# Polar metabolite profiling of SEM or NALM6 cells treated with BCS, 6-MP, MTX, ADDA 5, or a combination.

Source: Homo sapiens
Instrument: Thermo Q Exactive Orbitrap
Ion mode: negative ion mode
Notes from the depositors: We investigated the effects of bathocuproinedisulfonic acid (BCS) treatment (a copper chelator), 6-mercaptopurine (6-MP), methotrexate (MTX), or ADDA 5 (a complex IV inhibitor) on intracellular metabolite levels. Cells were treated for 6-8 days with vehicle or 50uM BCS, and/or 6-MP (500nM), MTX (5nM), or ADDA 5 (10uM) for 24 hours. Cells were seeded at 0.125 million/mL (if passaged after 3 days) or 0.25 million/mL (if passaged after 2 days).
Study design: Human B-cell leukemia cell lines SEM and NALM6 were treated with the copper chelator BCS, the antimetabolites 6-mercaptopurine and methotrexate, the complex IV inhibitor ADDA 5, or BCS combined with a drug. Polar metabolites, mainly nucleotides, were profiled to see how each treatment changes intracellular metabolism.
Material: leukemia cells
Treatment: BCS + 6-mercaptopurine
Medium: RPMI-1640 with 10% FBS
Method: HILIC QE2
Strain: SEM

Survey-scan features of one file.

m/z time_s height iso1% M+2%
572.123 715 2.4e5 11 -
328.980 715 2.3e5 - -
185.988 715 1.9e5 - -
441.050 716 1.1e6 - -
409.099 716 1.2e6 - -
284.990 716 2.8e5 - -
383.064 716 2.6e5 - -
165.036 718 4.2e5 - -
381.049 718 2.6e5 - -
312.008 718 2.3e5 - -
651.077 718 2.0e5 35 18
306.015 719 2.0e6 - -
304.996 719 1.2e6 9 24
242.031 719 6.7e5 10 -
340.982 719 4.2e5 9 -
304.000 719 3.4e5 - -
164.985 719 2.9e5 - -
262.025 719 2.7e5 - -
270.992 719 2.5e5 - -
617.155 719 2.0e5 24 -
418.960 720 4.2e5 - -
322.972 721 1.1e6 10 5
201.053 721 1.1e6 - -
263.022 721 8.2e5 12 -
336.057 721 8.2e5 12 4
245.011 721 4.5e5 - -
235.027 721 3.0e5 - -
611.147 721 2.4e5 - -
324.057 721 2.2e5 9 -
305.063 722 5.3e5 15 -
588.076 722 3.6e5 20 12
133.016 722 2.0e6 - -
128.969 722 6.5e5 - -
132.996 722 3.7e5 - -
233.011 722 3.5e5 - -
215.057 722 2.5e5 - -
226.933 722 2.2e5 - -
200.954 722 1.9e5 - -
149.956 722 1.9e5 - -
298.917 723 2.7e6 - -
364.053 723 1.3e6 16 5
300.914 723 1.9e5 - -
103.004 724 4.6e5 - -
292.068 724 4.5e5 - -
290.948 724 3.3e5 24 14
278.015 724 3.2e5 - -
296.026 724 3.1e5 - -
110.971 724 2.9e5 - -
221.939 724 2.8e5 - -
299.916 724 2.1e5 29 -
154.949 724 2.0e5 - -
320.992 725 2.0e5 - -
96.960 728 2.2e6 - -
72.993 731 3.2e5 - -
594.927 733 2.7e5 - -
118.943 734 2.6e5 - -
484.966 735 2.0e5 9 -
402.995 736 6.1e5 11 -
251.962 737 7.5e5 20 -
442.018 737 3.1e5 - -
504.930 737 1.8e6 23 13
235.010 737 8.2e5 - -
186.005 737 5.6e5 - -
392.904 737 3.1e5 16 15
194.928 739 6.7e5 - -
231.015 739 3.2e5 - -
302.967 739 2.0e5 - -
111.021 739 1.9e5 - -
611.114 740 2.5e5 27 -
216.910 742 3.8e5 - -
142.016 742 3.2e5 - -
440.050 742 3.0e5 - -
305.063 742 2.4e5 17 -
318.047 742 2.4e5 - -
365.037 743 4.0e5 16 -
216.016 743 1.9e6 7 -
211.002 743 1.9e5 - -
290.968 744 1.2e6 7 1
415.956 744 3.2e5 - -
124.018 745 2.1e6 6 -
123.010 745 1.4e6 7 -
125.026 745 9.2e5 - -
391.033 745 2.0e5 - -
316.031 745 1.9e5 8 -
244.047 746 4.5e5 11 -
422.039 749 2.2e5 - -
338.989 749 1.7e6 7 3
191.021 749 1.6e6 - -
163.026 751 2.5e6 6 -
310.989 751 2.6e5 - -
604.071 752 2.4e5 - -
111.010 752 1.1e6 - -
363.018 753 1.7e6 11 5
94.981 755 2.7e6 - -
251.470 755 4.7e5 21 -
108.005 755 2.8e5 - -
481.978 757 1.3e6 10 -
503.946 757 3.4e5 27 14
363.037 758 4.4e5 13 -
449.058 758 2.5e5 18 -
